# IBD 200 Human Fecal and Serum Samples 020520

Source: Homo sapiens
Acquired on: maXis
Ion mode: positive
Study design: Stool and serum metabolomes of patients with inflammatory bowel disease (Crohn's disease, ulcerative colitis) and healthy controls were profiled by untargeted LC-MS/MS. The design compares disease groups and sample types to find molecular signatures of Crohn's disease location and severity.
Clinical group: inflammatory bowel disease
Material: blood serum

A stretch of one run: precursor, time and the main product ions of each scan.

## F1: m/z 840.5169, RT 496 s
> 25 %: m/z 184.074 780.550
5–25 %: m/z 577.519 597.489 721.480 725.561 781.548 782.562 783.576 837.626

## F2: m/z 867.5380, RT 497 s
> 25 %: m/z 725.559 867.540
5–25 %: m/z 184.076 478.331 694.529 780.554 781.555 806.564 832.579 864.492

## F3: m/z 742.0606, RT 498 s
> 25 %: m/z 184.074 603.533
5–25 %: m/z 599.509 600.516 604.532 605.549 666.485 703.568 725.561 726.557

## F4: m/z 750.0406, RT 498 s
> 25 %: m/z 361.274 385.272 392.289
5–25 %: m/z 184.075 362.275 364.260 386.278 611.544 612.538 725.554

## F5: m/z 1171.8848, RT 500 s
> 25 %: m/z 725.553 726.560 780.545 781.546
5–25 %: m/z 754.586 782.557 783.573 784.580 806.569 808.584

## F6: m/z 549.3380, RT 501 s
> 25 %: m/z 549.340
5–25 %: m/z 295.192
≤ 5 %: m/z 313.204 319.198 331.216 341.181 343.195 369.205 478.332 506.357

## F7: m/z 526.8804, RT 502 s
> 25 %: m/z 319.192 337.206 478.329
5–25 %: m/z 321.206 339.222 398.761 399.264 400.272 479.330 525.291

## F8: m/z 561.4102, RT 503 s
> 25 %: m/z 561.413
5–25 %: m/z 559.416
≤ 5 %: m/z 129.002 519.361

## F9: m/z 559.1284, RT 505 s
> 25 %: m/z 559.131
≤ 5 %: m/z 225.051 300.072 518.429 557.448

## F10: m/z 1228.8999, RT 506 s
> 25 %: m/z 780.549 781.556 782.563 783.567
5–25 %: m/z 725.557 726.562 758.567 759.571 784.552 806.554

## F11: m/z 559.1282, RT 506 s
> 25 %: m/z 559.130
5–25 %: m/z 224.064
≤ 5 %: m/z 279.154 299.059 300.064 357.070 557.393

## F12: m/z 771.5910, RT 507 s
> 25 %: m/z 184.074 385.275 768.581
5–25 %: m/z 185.075 386.278 390.277 633.520 760.574 767.583 769.579

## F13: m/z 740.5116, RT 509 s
> 25 %: m/z 184.074
5–25 %: m/z 186.084 313.275 599.503 603.529 604.528
≤ 5 %: m/z 185.078 263.202 306.284 666.480

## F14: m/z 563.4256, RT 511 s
> 25 %: m/z 339.250
5–25 %: m/z 247.167 248.170 340.247 478.339 563.426
≤ 5 %: m/z 343.197 479.319 560.138 561.409

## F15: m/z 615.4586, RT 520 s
> 25 %: m/z 615.457
5–25 %: m/z 613.330 613.431
≤ 5 %: m/z 89.064 184.072 281.247 335.218 612.333

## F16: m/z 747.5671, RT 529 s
> 25 %: m/z 184.073
5–25 %: m/z 361.274 385.271 568.500 603.531 604.539 605.545 609.524 692.494 703.467

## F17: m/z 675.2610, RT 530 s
> 25 %: m/z 407.140 675.263
5–25 %: m/z 184.073 408.143
≤ 5 %: m/z 89.060 159.126 185.075 305.168 639.459 657.434

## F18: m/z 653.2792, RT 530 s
> 25 %: m/z 409.061 541.157 597.218 653.278
5–25 %: m/z 239.046 329.096 542.161 543.149 598.215 599.218

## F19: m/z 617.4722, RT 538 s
> 25 %: m/z 540.004 617.473
5–25 %: m/z 264.269 337.233 393.966 415.974 455.985 477.987 558.015 615.456

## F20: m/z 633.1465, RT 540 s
> 25 %: m/z 633.147
5–25 %: m/z 357.068
≤ 5 %: m/z 223.060 224.066 287.005 355.066 356.076 358.066 359.062 371.095

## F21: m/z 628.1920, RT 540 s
> 25 %: m/z 223.063 281.053 355.070 356.072 357.067 371.100
5–25 %: m/z 224.067 266.999 285.010 299.058

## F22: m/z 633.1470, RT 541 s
> 25 %: m/z 633.146
5–25 %: m/z 357.067
≤ 5 %: m/z 223.063 224.068 227.039 281.060 356.066 358.072 431.078 631.385

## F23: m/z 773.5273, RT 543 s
> 25 %: m/z 184.073
5–25 %: m/z 164.009 185.076 629.547 630.549 635.533 729.477 770.603 773.528
≤ 5 %: m/z 120.966

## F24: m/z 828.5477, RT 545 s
> 25 %: m/z 184.073 645.482 769.474 828.548
5–25 %: m/z 146.981 185.077 646.486 649.512 770.477 773.503

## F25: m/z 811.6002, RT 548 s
> 25 %: m/z 184.073
5–25 %: m/z 185.076 807.567 808.577
≤ 5 %: m/z 146.982 186.078 625.513 749.505 809.579 811.596

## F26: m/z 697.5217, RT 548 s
> 25 %: m/z 184.072 514.457 515.463 638.449 639.449 697.520
5–25 %: m/z 86.098 146.982 339.289 640.453

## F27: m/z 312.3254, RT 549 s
> 25 %: m/z 312.324
5–25 %: m/z 83.088 88.076 93.070 102.091 121.102 125.096 158.156 172.167
≤ 5 %: m/z 85.065

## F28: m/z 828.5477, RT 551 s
> 25 %: m/z 146.982 645.482 646.484 769.473 770.478 828.546
5–25 %: m/z 184.073 623.502 647.488 771.482

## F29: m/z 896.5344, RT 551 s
> 25 %: m/z 828.546 829.550
5–25 %: m/z 175.133 184.074 769.469 770.467 780.553 808.585 830.561 832.579

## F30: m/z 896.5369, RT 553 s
> 25 %: m/z 769.478 828.551 829.552
5–25 %: m/z 645.492 697.523 770.465 780.557 782.558 808.585 809.579

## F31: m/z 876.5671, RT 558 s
> 25 %: m/z 184.074 808.578 809.579
5–25 %: m/z 504.350 518.494 536.501 625.516 749.501 806.559 810.585

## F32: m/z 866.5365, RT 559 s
> 25 %: m/z 603.533 604.536 749.504 806.560 808.576 809.579 866.533
5–25 %: m/z 184.075 625.509 810.584

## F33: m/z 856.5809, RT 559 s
> 25 %: m/z 184.072 673.513 797.504 854.562 856.577
5–25 %: m/z 146.981 671.495 674.516 795.495 798.507

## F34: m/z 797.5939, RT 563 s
> 25 %: m/z 184.073 794.596 795.605
5–25 %: m/z 185.076 652.538 653.539 786.594 797.588
≤ 5 %: m/z 735.502 782.575

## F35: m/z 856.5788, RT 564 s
> 25 %: m/z 673.512 797.508 798.508 854.559 856.572
5–25 %: m/z 146.981 184.073 671.487 674.519 795.488

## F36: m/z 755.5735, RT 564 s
> 25 %: m/z 184.073
5–25 %: m/z 613.551
≤ 5 %: m/z 185.076 361.271 362.278 611.534 612.539 614.554 723.542 753.557

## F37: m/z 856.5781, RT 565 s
> 25 %: m/z 673.514 797.503 856.576
5–25 %: m/z 146.982 184.073 671.497 674.524 795.485 798.512 854.559

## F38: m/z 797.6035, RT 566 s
> 25 %: m/z 184.073 794.599 795.598
5–25 %: m/z 652.534 653.539 786.594 793.561
≤ 5 %: m/z 185.076 651.530 794.505

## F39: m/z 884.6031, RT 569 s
> 25 %: m/z 884.599
5–25 %: m/z 283.019
≤ 5 %: m/z 305.982 603.539 604.551 627.524 628.546 828.552 829.547 882.486

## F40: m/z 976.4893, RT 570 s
> 25 %: m/z 808.573 809.580
5–25 %: m/z 184.075 632.630 724.545 749.494 806.563 807.556 828.536 856.563

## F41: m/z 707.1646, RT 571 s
> 25 %: m/z 184.073 707.165
5–25 %: m/z 185.075 186.076
≤ 5 %: m/z 86.097 281.047 355.070 356.070 357.061 431.088

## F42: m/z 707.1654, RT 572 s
> 25 %: m/z 184.073 707.161
5–25 %: m/z 185.076
≤ 5 %: m/z 86.097 124.999 186.078 266.998 355.070 356.067 704.560

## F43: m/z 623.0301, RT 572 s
> 25 %: m/z 477.988 540.004 558.012 623.028
5–25 %: m/z 393.967 413.977 415.974 455.985 475.991 541.004

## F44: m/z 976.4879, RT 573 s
> 25 %: m/z 804.549 808.580 809.584
5–25 %: m/z 625.514 745.465 749.505 805.549 806.584 810.590 856.591

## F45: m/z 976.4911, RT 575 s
> 25 %: m/z 804.546 805.551 808.578 809.582
5–25 %: m/z 632.625 746.475 749.504 806.557 807.562 810.600

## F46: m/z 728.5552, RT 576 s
> 25 %: m/z 184.072 337.272 338.276
5–25 %: m/z 185.077 339.288 390.274 392.291 587.532
≤ 5 %: m/z 307.300 585.521

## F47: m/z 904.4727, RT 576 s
> 25 %: m/z 305.979 904.466
5–25 %: m/z 184.071 303.984 306.984 602.244 902.471
≤ 5 %: m/z 104.104 288.982 307.983

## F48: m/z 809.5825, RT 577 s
> 25 %: m/z 184.073
5–25 %: m/z 146.981 185.076 622.485 625.515 749.504 750.507 805.548 806.559 809.580

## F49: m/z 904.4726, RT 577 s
> 25 %: m/z 305.980 904.469
5–25 %: m/z 86.096 133.085 303.987 306.978 603.257 902.462
≤ 5 %: m/z 305.942 602.241

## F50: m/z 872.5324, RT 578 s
> 25 %: m/z 804.545 805.548 808.579 809.586
5–25 %: m/z 89.060 133.083 621.480 622.487 745.469 806.555

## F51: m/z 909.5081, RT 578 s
> 25 %: m/z 305.980 906.476 909.512
5–25 %: m/z 283.013 286.989 303.978 306.982 307.981 905.475 907.487

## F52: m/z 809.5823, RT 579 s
> 25 %: m/z 184.073
5–25 %: m/z 146.981 622.484 625.512 746.478 749.503 750.507 805.548 806.559 809.580

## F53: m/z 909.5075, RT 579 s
> 25 %: m/z 305.980 905.471 906.481 909.502
5–25 %: m/z 283.018 306.983 307.976 804.536 907.478 907.522

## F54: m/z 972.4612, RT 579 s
> 25 %: m/z 804.550 805.550 808.584
5–25 %: m/z 146.982 745.469 746.471 806.557 809.583 833.578 856.573

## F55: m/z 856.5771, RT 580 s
> 25 %: m/z 146.981 184.074 673.512 674.513 797.502 798.510 856.574
5–25 %: m/z 675.524 799.508 854.563

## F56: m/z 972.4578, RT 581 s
> 25 %: m/z 745.477 804.544 805.550 808.574
5–25 %: m/z 621.483 622.488 746.474 749.502 806.553 809.586

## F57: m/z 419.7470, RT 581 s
> 25 %: m/z 71.075 86.097 95.086 125.000 181.025 184.076 225.042 229.035 249.105 417.257

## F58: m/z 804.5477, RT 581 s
> 25 %: m/z 146.981 184.073 621.481 622.485 745.472 746.475 804.545
5–25 %: m/z 599.499 625.512 749.504

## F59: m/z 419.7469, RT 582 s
> 25 %: m/z 125.000 163.017 170.993 184.076 189.002 199.001 225.040 239.055 335.167 361.269

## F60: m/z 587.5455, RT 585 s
> 25 %: m/z 587.545
≤ 5 %: m/z 96.092 99.079 179.058 181.084 193.085 221.113 235.102 478.323 585.478

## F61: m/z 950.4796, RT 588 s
> 25 %: m/z 184.073 305.982 782.561 783.571 786.597 804.544 805.552 806.556 808.579
5–25 %: m/z 904.469

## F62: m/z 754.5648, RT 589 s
> 25 %: m/z 184.073
5–25 %: m/z 337.272 361.271 611.526 612.536 613.552
≤ 5 %: m/z 359.259 614.567 751.545 752.532

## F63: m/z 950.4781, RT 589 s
> 25 %: m/z 184.073 782.565 783.570 804.543 805.543
5–25 %: m/z 305.976 786.592 787.599 808.589 809.587

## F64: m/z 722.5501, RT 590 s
> 25 %: m/z 184.073 722.550
5–25 %: m/z 121.100 337.272 363.289 390.273 540.469 664.463 665.474 685.427

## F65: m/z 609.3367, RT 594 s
> 25 %: m/z 609.333
5–25 %: m/z 123.041 237.108 266.281 279.119 574.294 607.327
≤ 5 %: m/z 235.132 293.116 434.172

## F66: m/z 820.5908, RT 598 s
> 25 %: m/z 184.072
5–25 %: m/z 146.980 185.075 186.077 757.510 804.546 816.575 817.585 818.585 820.593

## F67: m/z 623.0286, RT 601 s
> 25 %: m/z 540.002 623.026
5–25 %: m/z 331.948 393.971 413.977 455.983 475.990 477.988 541.003 558.013

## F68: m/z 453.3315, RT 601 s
> 25 %: m/z 187.036
5–25 %: m/z 97.103 188.037 207.094 237.117 451.220 451.262 453.334
≤ 5 %: m/z 273.153 307.151

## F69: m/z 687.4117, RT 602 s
> 25 %: m/z 184.073 687.409
5–25 %: m/z 685.425
≤ 5 %: m/z 133.088 161.122 177.114 185.077 355.066 629.507 685.525

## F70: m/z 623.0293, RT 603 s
> 25 %: m/z 477.987 540.004 623.026
5–25 %: m/z 351.956 393.970 415.970 455.982 475.989 541.004 558.013

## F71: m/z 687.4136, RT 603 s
> 25 %: m/z 184.073 685.425 687.409
5–25 %: m/z 312.148 685.375
≤ 5 %: m/z 156.991 177.083 381.183 445.788 685.555

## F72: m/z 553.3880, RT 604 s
> 25 %: m/z 313.180 550.624 551.629
5–25 %: m/z 553.383
≤ 5 %: m/z 122.095 123.041 151.149 314.178 329.174 551.352

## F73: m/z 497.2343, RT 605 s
> 25 %: m/z 187.035
5–25 %: m/z 83.086 137.060 188.039 309.124 453.329 495.255
≤ 5 %: m/z 179.110 289.132 494.564

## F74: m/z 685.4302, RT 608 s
> 25 %: m/z 184.073 685.427
5–25 %: m/z 193.081 343.230 683.367 683.534
≤ 5 %: m/z 251.125 683.432 683.583

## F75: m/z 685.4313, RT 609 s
> 25 %: m/z 184.072 685.429
5–25 %: m/z 379.239
≤ 5 %: m/z 293.175 312.152 363.172 423.196 439.212

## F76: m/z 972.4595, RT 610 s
> 25 %: m/z 804.545 805.551 808.578
5–25 %: m/z 745.463 746.472 749.498 806.552 809.587 830.554 970.461

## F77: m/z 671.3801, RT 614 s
> 25 %: m/z 671.378
≤ 5 %: m/z 123.040 162.908 184.069 209.074 237.113 338.339 581.352 613.515 669.357

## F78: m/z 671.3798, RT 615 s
> 25 %: m/z 671.375
5–25 %: m/z 338.339 669.506
≤ 5 %: m/z 123.038 125.003 251.123 295.154 355.067 367.169 613.555

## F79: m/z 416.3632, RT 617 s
> 25 %: m/z 151.075
5–25 %: m/z 95.087 135.082 150.065 152.080 163.075 191.105 416.362
≤ 5 %: m/z 124.085 205.121

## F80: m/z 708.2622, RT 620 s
> 25 %: m/z 184.072 667.228 668.234 669.226
5–25 %: m/z 652.204 670.237 706.482 708.255
≤ 5 %: m/z 529.473 667.149

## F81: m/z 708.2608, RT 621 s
> 25 %: m/z 184.072 667.229 668.234 669.229
5–25 %: m/z 495.260 528.474 651.199 653.207 670.231 705.469

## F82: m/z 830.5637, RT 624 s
> 25 %: m/z 184.072 647.498 771.486 830.558
5–25 %: m/z 86.096 146.980 626.526 648.506 772.486 773.493

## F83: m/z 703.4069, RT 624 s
> 25 %: m/z 184.072 671.375 672.385 703.401
5–25 %: m/z 457.710 483.219 632.308 645.361 647.343 701.405

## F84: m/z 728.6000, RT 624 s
> 25 %: m/z 184.072 264.267
5–25 %: m/z 236.234 265.272 548.533 685.429 686.433
≤ 5 %: m/z 185.076 530.525 710.583

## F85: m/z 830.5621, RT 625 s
> 25 %: m/z 184.073 647.490 771.485 772.486 830.559
5–25 %: m/z 146.980 648.505 649.498 773.498 829.024

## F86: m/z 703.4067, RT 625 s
> 25 %: m/z 184.073 671.379
5–25 %: m/z 645.357 647.336 672.379 673.383 685.388 700.570 701.411 703.404

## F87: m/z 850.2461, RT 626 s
> 25 %: m/z 355.068 356.069 371.099 372.099 429.085
5–25 %: m/z 223.062 299.059 357.066 430.084 445.113

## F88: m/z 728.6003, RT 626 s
> 25 %: m/z 184.072
5–25 %: m/z 125.000 236.236 264.268 282.283 548.540 685.437 686.433
≤ 5 %: m/z 185.075 337.275

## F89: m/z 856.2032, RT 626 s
> 25 %: m/z 357.064 856.195
5–25 %: m/z 184.072 355.066 356.071 371.100 372.098 429.081 431.081 447.114

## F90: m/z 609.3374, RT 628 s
> 25 %: m/z 609.332
5–25 %: m/z 109.102 285.005 307.313 355.064 563.555
≤ 5 %: m/z 123.117 150.104 197.078 361.164

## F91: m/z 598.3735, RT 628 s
> 25 %: m/z 124.087 179.001
5–25 %: m/z 125.089 164.983 181.085 194.993 197.011 223.058 281.099 355.066

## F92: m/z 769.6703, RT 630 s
> 25 %: m/z 184.072
5–25 %: m/z 341.298 627.525 628.537 769.659
≤ 5 %: m/z 179.001 180.975 185.075 311.142 625.513

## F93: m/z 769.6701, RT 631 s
> 25 %: m/z 184.072
5–25 %: m/z 178.999 185.074 625.501 627.522 628.525 769.663
≤ 5 %: m/z 133.087 197.016 624.530

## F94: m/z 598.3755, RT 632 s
> 25 %: m/z 124.086
5–25 %: m/z 125.089 178.999 194.994 249.076 281.051 295.150 595.294 595.370
≤ 5 %: m/z 281.097

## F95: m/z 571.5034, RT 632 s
> 25 %: m/z 571.499
5–25 %: m/z 121.097 195.107 219.132 267.116 569.316 569.487
≤ 5 %: m/z 137.056 251.163

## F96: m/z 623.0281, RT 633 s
> 25 %: m/z 477.984 539.999 558.008 623.024
5–25 %: m/z 351.953 393.964 415.970 455.983 475.989 541.003

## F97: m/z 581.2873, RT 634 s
> 25 %: m/z 452.357 453.361
5–25 %: m/z 186.064 266.283 312.322 454.368
≤ 5 %: m/z 267.115 578.654 579.665 581.284

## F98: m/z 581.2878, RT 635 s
> 25 %: m/z 452.357 453.362
5–25 %: m/z 266.282 454.360 561.578
≤ 5 %: m/z 284.293 337.119 455.366 578.662 579.349

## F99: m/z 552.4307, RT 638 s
> 25 %: m/z 550.621
5–25 %: m/z 81.069 119.083 123.042 175.147 223.092 298.340 355.076
≤ 5 %: m/z 159.115 307.147

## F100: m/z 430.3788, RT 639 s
> 25 %: m/z 165.089
5–25 %: m/z 121.063 136.087 137.059 163.109 164.081 166.095 177.086 191.104 205.120

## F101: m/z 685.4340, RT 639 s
> 25 %: m/z 685.426
5–25 %: m/z 181.090 184.072 197.080 251.124 297.135 307.150 381.178 441.252 683.418

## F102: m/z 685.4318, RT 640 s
> 25 %: m/z 685.427
5–25 %: m/z 184.074 519.256
≤ 5 %: m/z 221.117 237.107 265.137 289.141 311.144 324.143 397.174

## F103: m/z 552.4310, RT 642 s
> 25 %: m/z 550.620
5–25 %: m/z 119.084 121.100 133.098 159.114 175.147 552.436
≤ 5 %: m/z 131.084 173.130 212.151

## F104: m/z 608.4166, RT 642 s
> 25 %: m/z 608.414
5–25 %: m/z 123.042 209.071 219.102 321.130 365.153 407.167 605.315 605.384 606.418

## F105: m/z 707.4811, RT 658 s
> 25 %: m/z 639.481 640.489
5–25 %: m/z 184.072 641.487
≤ 5 %: m/z 251.067 265.091 305.129 407.193 704.351 704.402

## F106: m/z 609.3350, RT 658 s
> 25 %: m/z 609.329
5–25 %: m/z 123.039 191.025 223.089 279.114 323.141 420.222 606.393 607.317 607.373

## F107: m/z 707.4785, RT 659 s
> 25 %: m/z 639.479 640.482
5–25 %: m/z 90.976 641.490
≤ 5 %: m/z 123.038 179.065 181.075 184.071 295.145 311.146

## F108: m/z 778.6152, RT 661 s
> 25 %: m/z 184.070
5–25 %: m/z 146.978 185.074 226.950 385.272 597.469 639.481 640.503
≤ 5 %: m/z 575.479 721.460

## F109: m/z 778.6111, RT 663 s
> 25 %: m/z 184.070 639.480 778.603
5–25 %: m/z 237.103 481.233 575.487 597.467 640.487 721.466 722.461

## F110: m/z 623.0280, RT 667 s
> 25 %: m/z 351.951 455.979 475.982 477.975 539.990 558.008
5–25 %: m/z 123.040 331.943 393.960 413.968

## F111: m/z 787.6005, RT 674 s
> 25 %: m/z 124.083 184.070 663.437
5–25 %: m/z 122.095 185.070 495.250 551.313 607.377 608.390 664.439

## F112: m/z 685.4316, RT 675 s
> 25 %: m/z 685.416

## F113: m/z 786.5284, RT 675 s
> 25 %: m/z 124.084 184.069 551.313 607.375 663.433
5–25 %: m/z 122.094 495.252 552.320 608.375 664.441

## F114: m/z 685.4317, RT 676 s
> 25 %: m/z 685.416

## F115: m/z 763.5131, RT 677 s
> 25 %: m/z 101.069
5–25 %: m/z 102.075 102.125 184.068 185.070 329.156 381.182 491.912 623.484 625.497

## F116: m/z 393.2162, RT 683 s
> 25 %: m/z 90.975 123.038 391.196
5–25 %: m/z 132.985 158.960 177.085 205.077 223.088 335.172 391.307

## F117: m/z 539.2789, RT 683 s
> 25 %: m/z 282.273
5–25 %: m/z 123.038 256.259 281.286 283.275 295.141 299.296 300.300 536.600 537.235

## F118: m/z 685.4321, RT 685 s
> 25 %: m/z 615.478 616.480
5–25 %: m/z 90.975 617.482
≤ 5 %: m/z 193.078 249.140 291.147 301.199 618.488 683.317
